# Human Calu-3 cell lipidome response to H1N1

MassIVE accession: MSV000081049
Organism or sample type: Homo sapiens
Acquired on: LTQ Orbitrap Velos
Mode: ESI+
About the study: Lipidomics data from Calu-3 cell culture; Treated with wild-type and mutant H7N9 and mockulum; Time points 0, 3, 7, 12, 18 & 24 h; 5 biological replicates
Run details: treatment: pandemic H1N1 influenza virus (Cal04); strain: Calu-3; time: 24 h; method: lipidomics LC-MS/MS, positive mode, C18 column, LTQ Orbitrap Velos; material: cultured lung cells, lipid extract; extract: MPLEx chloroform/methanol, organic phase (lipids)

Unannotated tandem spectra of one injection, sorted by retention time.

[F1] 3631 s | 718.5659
184.035 1.00, 478.437 0.04, 708.815 0.02, 419.342 0.02

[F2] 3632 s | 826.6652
767.603 1.00, 183.966 0.99, 641.760 0.64, 685.526 0.48, 808.772 0.30, 783.691 0.29, 184.979 0.23, 809.619 0.13, 185.926 0.13, 684.804 0.11, 766.568 0.07, 536.565 0.07, 643.634 0.06, 638.900 0.06, 558.457 0.05, 752.561 0.05, 255.226 0.04, 788.235 0.04

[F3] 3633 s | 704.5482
313.269 1.00, 184.071 0.21, 392.287 0.15, 341.301 0.10, 294.312 0.07, 257.244 0.05, 95.084 0.04, 239.233 0.03, 340.288 0.02, 109.100 0.02, 185.074 0.02

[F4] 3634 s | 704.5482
392.298 1.00, 313.245 0.19, 686.599 0.15, 364.264 0.10, 563.556 0.04, 184.036 0.03, 365.287 0.03, 341.343 0.03

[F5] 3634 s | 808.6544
264.265 1.00, 252.265 0.20, 184.071 0.13, 282.275 0.11, 628.593 0.10, 630.609 0.05, 146.980 0.04, 616.593 0.03, 266.280 0.02, 95.084 0.02, 646.603 0.02

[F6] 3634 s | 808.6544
628.648 1.00, 646.672 0.44, 630.688 0.11, 616.670 0.06, 629.353 0.03, 264.248 0.03

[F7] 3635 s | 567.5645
282.306 1.00, 311.372 0.80, 511.317 0.53, 310.364 0.47, 328.383 0.42, 549.557 0.33, 300.328 0.29, 493.282 0.25, 299.272 0.12, 447.106 0.10, 331.251 0.09, 315.124 0.08, 507.569 0.07, 525.358 0.07, 312.254 0.06, 314.319 0.06, 315.967 0.06, 469.276 0.05

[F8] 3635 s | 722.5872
184.122 1.00, 577.548 0.97, 599.653 0.58, 576.839 0.34, 677.656 0.25, 383.198 0.22, 597.460 0.20, 527.651 0.16, 696.488 0.15, 380.391 0.14, 679.581 0.11, 402.857 0.10, 643.648 0.09, 670.561 0.08, 386.348 0.07, 186.054 0.06, 338.219 0.05, 401.244 0.04

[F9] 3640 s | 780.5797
389.299 1.00, 392.287 0.20, 294.311 0.13, 93.069 0.05, 121.099 0.05, 107.084 0.04, 105.069 0.04, 95.084 0.04, 119.084 0.03, 109.100 0.03, 91.053 0.03, 135.115 0.03, 133.099 0.02

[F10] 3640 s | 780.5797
392.275 1.00, 389.425 0.37, 762.654 0.23

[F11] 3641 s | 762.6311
184.018 1.00, 294.293 0.70, 185.059 0.12, 719.654 0.07, 616.638 0.06, 638.607 0.06, 524.376 0.05, 185.996 0.03, 448.387 0.03

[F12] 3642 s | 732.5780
184.071 1.00, 368.319 0.15, 369.322 0.10, 367.315 0.09, 340.288 0.04, 124.998 0.03, 339.284 0.02, 365.259 0.02, 341.291 0.02

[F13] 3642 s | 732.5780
184.046 1.00, 608.754 0.12, 496.429 0.08, 531.534 0.06, 551.691 0.05, 364.229 0.05, 494.456 0.03, 365.267 0.03, 366.321 0.03, 635.372 0.03, 339.249 0.03, 225.996 0.03, 393.293 0.03, 713.938 0.02, 684.707 0.02

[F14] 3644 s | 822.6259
183.980 1.00, 763.581 0.11, 554.475 0.08, 681.726 0.06, 508.443 0.03, 762.563 0.03

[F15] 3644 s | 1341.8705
1324.024 1.00, 1323.259 0.67, 1179.711 0.62, 1138.840 0.43, 1120.771 0.43, 787.878 0.31, 607.572 0.28, 855.661 0.24, 781.414 0.23, 810.790 0.23, 976.607 0.22, 560.393 0.21, 972.525 0.21, 960.356 0.20, 1135.717 0.19, 1246.046 0.17, 958.672 0.16, 1299.994 0.16

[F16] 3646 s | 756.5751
184.070 1.00, 367.315 0.46, 697.506 0.31, 364.287 0.15, 146.980 0.14, 756.578 0.12, 551.534 0.11, 365.291 0.09, 390.272 0.09, 363.284 0.08, 615.561 0.08, 339.284 0.06, 393.292 0.04, 392.288 0.03, 573.532 0.03, 135.115 0.02, 573.457 0.02, 121.099 0.02

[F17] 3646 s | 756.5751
697.641 1.00, 747.702 0.60, 633.881 0.37, 633.141 0.34, 615.852 0.25, 390.229 0.23, 555.674 0.23, 183.920 0.21, 659.886 0.19, 574.704 0.18, 698.532 0.15, 611.730 0.12, 746.323 0.10, 166.068 0.09, 569.872 0.08

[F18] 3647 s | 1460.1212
730.593 1.00, 952.820 0.20, 364.237 0.17, 589.667 0.15, 392.406 0.12, 367.356 0.10, 980.944 0.09, 712.682 0.06, 339.339 0.04, 731.301 0.04, 490.431 0.02

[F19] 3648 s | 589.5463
95.084 1.00, 279.264 0.98, 121.099 0.75, 109.100 0.67, 135.115 0.63, 97.100 0.57, 307.295 0.57, 97.064 0.40, 93.069 0.40, 107.084 0.37, 123.115 0.32, 149.130 0.26, 111.115 0.24, 163.146 0.13, 137.131 0.11, 571.539 0.08, 265.248 0.08, 151.146 0.08

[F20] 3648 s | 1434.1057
730.638 1.00, 704.683 0.58, 392.345 0.35, 980.752 0.32, 364.270 0.15, 954.901 0.12, 589.667 0.11, 926.861 0.10, 563.685 0.09, 686.533 0.05, 339.229 0.05, 731.723 0.04, 1343.585 0.04, 367.166 0.04, 313.341 0.03, 444.132 0.03, 981.383 0.03, 732.544 0.03

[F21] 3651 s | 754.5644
363.284 1.00, 392.287 0.32, 294.311 0.16, 164.006 0.16, 271.238 0.15, 121.099 0.13, 391.315 0.12, 95.084 0.12, 120.964 0.12, 205.192 0.11, 710.507 0.11, 129.053 0.09, 135.115 0.09, 107.084 0.09, 93.069 0.09, 109.100 0.08, 159.114 0.06, 149.130 0.05

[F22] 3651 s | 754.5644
392.341 1.00, 710.603 0.36, 363.324 0.24, 736.660 0.15, 711.577 0.10, 613.632 0.07, 364.303 0.07, 393.322 0.04, 709.634 0.02

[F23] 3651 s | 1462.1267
731.619 1.00, 732.626 0.80, 730.646 0.53, 982.021 0.21, 364.220 0.18, 982.949 0.18, 392.295 0.14, 393.222 0.13, 591.555 0.12, 589.665 0.11, 590.567 0.10, 953.864 0.10, 368.357 0.09, 713.659 0.06, 365.332 0.06, 955.039 0.06, 980.978 0.05, 367.301 0.04

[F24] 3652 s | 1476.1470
605.616 1.00, 746.660 0.75, 730.744 0.30, 772.635 0.21, 745.728 0.20, 604.762 0.17, 996.837 0.17, 392.349 0.16, 969.026 0.11, 744.632 0.10, 955.755 0.10, 1076.987 0.10, 786.985 0.08, 887.569 0.07, 1296.038 0.07, 364.421 0.07, 704.689 0.07, 1400.755 0.07

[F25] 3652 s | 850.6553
184.085 1.00, 791.752 0.30, 667.638 0.08, 485.120 0.05, 583.653 0.04, 831.976 0.04, 792.784 0.04, 640.702 0.03, 814.293 0.03, 506.800 0.02

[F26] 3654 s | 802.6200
184.036 1.00, 759.652 0.75, 509.381 0.14, 414.300 0.07, 661.714 0.06, 784.915 0.03, 744.846 0.03, 802.626 0.03, 639.441 0.03, 550.546 0.03, 760.771 0.02, 496.348 0.02, 510.368 0.02, 538.646 0.02

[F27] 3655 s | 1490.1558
772.620 1.00, 718.590 0.93, 744.653 0.66, 746.697 0.56, 773.682 0.36, 719.628 0.30, 747.681 0.29, 720.672 0.13, 745.652 0.13, 955.762 0.13, 620.704 0.11, 1431.338 0.11, 787.697 0.11, 759.900 0.10, 760.748 0.10, 786.785 0.09, 927.763 0.08, 732.709 0.08

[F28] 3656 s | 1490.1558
718.709 1.00, 772.661 0.95, 746.673 0.85, 744.742 0.51, 732.691 0.24, 1431.256 0.17, 758.656 0.16, 760.697 0.15, 720.267 0.14, 955.624 0.13, 786.732 0.13, 745.541 0.10, 718.080 0.10, 929.842 0.09, 901.718 0.08, 770.686 0.07, 798.836 0.07, 619.653 0.07

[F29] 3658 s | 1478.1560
760.717 1.00, 746.733 0.61, 718.656 0.53, 732.682 0.40, 706.668 0.37, 772.768 0.35, 720.673 0.20, 748.217 0.19, 748.846 0.14, 705.080 0.14, 1419.133 0.13, 734.662 0.12, 786.872 0.10, 605.578 0.10, 943.739 0.10, 759.019 0.09, 915.753 0.08, 955.750 0.08

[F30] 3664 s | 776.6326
184.070 1.00, 185.074 0.22, 186.075 0.12, 124.998 0.02

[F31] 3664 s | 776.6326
184.002 1.00, 185.011 0.31, 185.991 0.15, 733.606 0.06, 652.670 0.05, 591.642 0.03, 392.312 0.03

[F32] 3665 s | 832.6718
773.597 1.00, 184.016 0.42, 447.519 0.38, 814.694 0.21, 448.470 0.20, 691.730 0.16, 803.544 0.14, 774.748 0.09, 415.326 0.08, 800.622 0.08, 386.398 0.08, 648.107 0.07, 704.690 0.07, 446.431 0.07, 788.187 0.06, 568.312 0.06, 823.370 0.05, 745.647 0.05

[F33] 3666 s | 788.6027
184.056 1.00, 664.789 0.50, 185.123 0.17, 641.703 0.16, 506.348 0.13, 731.469 0.08, 323.383 0.07, 519.402 0.05, 464.152 0.04

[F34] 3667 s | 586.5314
344.206 1.00, 521.514 0.56, 530.184 0.40, 498.394 0.33, 569.755 0.27, 265.291 0.17, 342.086 0.10

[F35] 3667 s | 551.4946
551.495 1.00, 95.084 0.47, 109.100 0.33, 239.233 0.26, 123.115 0.18, 97.100 0.15, 137.131 0.10, 111.115 0.05, 221.223 0.05, 151.146 0.04, 125.131 0.03, 165.162 0.03, 495.258 0.02, 184.071 0.02, 139.146 0.01, 439.198 0.01, 179.176 0.01

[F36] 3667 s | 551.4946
495.344 1.00, 239.276 0.26, 496.373 0.13, 240.289 0.06, 295.304 0.03, 296.889 0.02, 221.231 0.02

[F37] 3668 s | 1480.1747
748.501 1.00, 746.550 0.71, 760.712 0.54, 734.636 0.53, 720.696 0.48, 773.933 0.40, 732.532 0.29, 706.516 0.21, 1421.265 0.20, 719.692 0.12, 774.816 0.12, 1395.080 0.12, 718.725 0.11, 917.386 0.11, 956.874 0.11, 733.675 0.10, 830.877 0.10, 791.561 0.10

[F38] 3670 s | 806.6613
184.071 1.00, 415.314 0.40, 389.299 0.16, 95.084 0.11, 185.075 0.09, 119.084 0.08, 121.099 0.08, 146.980 0.08, 186.075 0.07, 93.069 0.07, 294.312 0.06, 107.084 0.06, 392.289 0.05, 417.330 0.05, 361.274 0.05, 386.271 0.05, 446.330 0.04, 309.230 0.04

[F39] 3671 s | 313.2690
313.269 1.00, 95.084 0.22, 257.244 0.19, 109.100 0.15, 123.115 0.07, 97.100 0.07, 239.233 0.05, 103.074 0.03, 137.131 0.03, 111.115 0.02, 117.089 0.02, 221.224 0.01, 151.146 0.01, 121.100 0.01, 173.151 0.01, 187.166 0.01, 165.161 0.01, 131.105 0.01

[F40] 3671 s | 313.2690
239.173 1.00, 257.220 0.85, 109.086 0.29, 123.149 0.18, 137.142 0.16, 151.102 0.15, 221.259 0.10, 165.214 0.10, 111.148 0.08, 139.161 0.06, 103.106 0.04, 173.158 0.03, 219.126 0.03, 152.961 0.03, 169.167 0.03, 201.189 0.02, 89.061 0.02, 252.229 0.02

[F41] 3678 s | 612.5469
264.191 1.00, 313.263 0.20, 595.632 0.20, 339.319 0.16, 577.578 0.16, 355.155 0.09, 366.389 0.08, 594.707 0.08, 356.151 0.05, 357.057 0.04, 264.866 0.02, 388.442 0.02

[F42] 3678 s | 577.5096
577.510 1.00, 95.084 0.51, 109.100 0.37, 97.100 0.23, 265.249 0.18, 123.115 0.18, 135.115 0.15, 121.099 0.15, 239.233 0.14, 111.115 0.11, 137.130 0.09, 149.130 0.08, 247.239 0.08, 151.146 0.05, 165.161 0.05, 107.084 0.05, 93.069 0.04, 163.146 0.04

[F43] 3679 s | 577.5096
265.194 1.00, 266.275 0.37, 247.275 0.27, 321.348 0.22, 314.275 0.16, 568.142 0.13, 141.176 0.13, 559.406 0.12, 339.409 0.11, 355.111 0.10, 453.371 0.08, 454.299 0.07, 322.361 0.06, 386.348 0.06, 137.114 0.04, 163.149 0.04, 175.128 0.04, 246.141 0.03

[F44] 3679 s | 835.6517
652.591 1.00, 776.581 0.32, 146.980 0.13, 835.655 0.03, 612.598 0.03

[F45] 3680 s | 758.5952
184.078 1.00, 490.531 0.16, 419.764 0.11, 588.472 0.10, 391.373 0.10, 494.318 0.07

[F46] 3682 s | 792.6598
264.265 1.00, 252.265 0.12, 282.275 0.12, 614.614 0.04, 184.071 0.03, 630.609 0.02, 612.599 0.02

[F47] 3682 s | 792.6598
612.610 1.00, 264.219 0.45, 630.617 0.32, 614.632 0.14, 600.650 0.04, 613.322 0.02

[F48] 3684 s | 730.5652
339.284 1.00, 367.315 0.20, 392.287 0.16, 294.311 0.07, 135.115 0.04, 95.084 0.03, 265.249 0.03, 364.256 0.03, 121.100 0.03, 109.100 0.03, 97.100 0.03

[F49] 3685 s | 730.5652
392.299 1.00, 339.286 0.17, 712.543 0.14, 364.327 0.13, 367.349 0.07, 713.195 0.02

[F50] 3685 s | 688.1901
361.021 1.00, 357.063 0.60, 343.011 0.58, 149.043 0.47, 363.019 0.45, 362.021 0.41, 360.024 0.36, 431.080 0.34, 223.077 0.31, 221.081 0.30, 225.040 0.29, 359.031 0.29, 433.079 0.27, 345.009 0.26, 227.036 0.25, 356.066 0.25, 344.011 0.25, 358.064 0.22

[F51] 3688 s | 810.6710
184.070 1.00, 627.581 0.16, 146.980 0.11, 751.574 0.07, 605.534 0.02

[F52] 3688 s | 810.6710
751.632 1.00, 630.733 0.14, 750.670 0.12, 184.123 0.11, 627.613 0.08, 648.768 0.06, 792.840 0.05, 669.692 0.04, 752.609 0.02, 647.669 0.02

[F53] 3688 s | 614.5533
264.264 1.00, 265.268 0.95, 266.279 0.33, 378.367 0.19, 95.084 0.19, 133.084 0.17, 432.050 0.13, 371.393 0.12, 299.059 0.12, 413.065 0.12, 94.985 0.12, 193.929 0.12, 453.719 0.11, 285.891 0.11, 327.205 0.10, 94.129 0.10

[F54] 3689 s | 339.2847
339.284 1.00, 95.084 0.14, 135.115 0.12, 121.099 0.11, 97.100 0.11, 109.100 0.10, 265.249 0.09, 149.130 0.06, 247.238 0.05, 111.115 0.05, 123.115 0.04, 107.084 0.04, 93.069 0.03, 163.146 0.03, 139.110 0.03, 111.079 0.02, 125.094 0.02, 153.125 0.02

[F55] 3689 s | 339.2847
265.197 1.00, 247.204 0.48, 135.071 0.19, 121.139 0.11, 95.120 0.07, 97.096 0.06, 283.239 0.06, 191.165 0.06, 111.109 0.05, 165.057 0.05, 151.125 0.05, 177.140 0.05, 321.319 0.04, 123.013 0.04, 153.104 0.03, 107.046 0.03, 167.038 0.02, 181.182 0.02

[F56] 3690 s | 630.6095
264.265 1.00, 282.275 0.21, 252.265 0.13, 612.598 0.07, 630.609 0.06

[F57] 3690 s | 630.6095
612.730 1.00, 264.247 0.57, 282.299 0.15, 600.777 0.10, 408.413 0.05, 377.271 0.03

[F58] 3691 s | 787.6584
728.691 1.00, 184.169 0.72, 757.793 0.44, 531.477 0.32, 787.650 0.30, 564.947 0.26, 348.418 0.22, 743.979 0.19, 663.774 0.17, 769.889 0.17, 494.192 0.06, 505.747 0.03

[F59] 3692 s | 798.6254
739.629 1.00, 184.115 0.63, 738.588 0.13, 558.456 0.07, 618.609 0.07, 510.680 0.05, 480.396 0.04, 615.724 0.03, 530.333 0.03, 635.823 0.03

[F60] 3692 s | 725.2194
600.593 1.00, 599.746 0.39, 563.507 0.39, 601.584 0.33, 702.315 0.33, 443.384 0.25, 579.089 0.22, 580.491 0.07
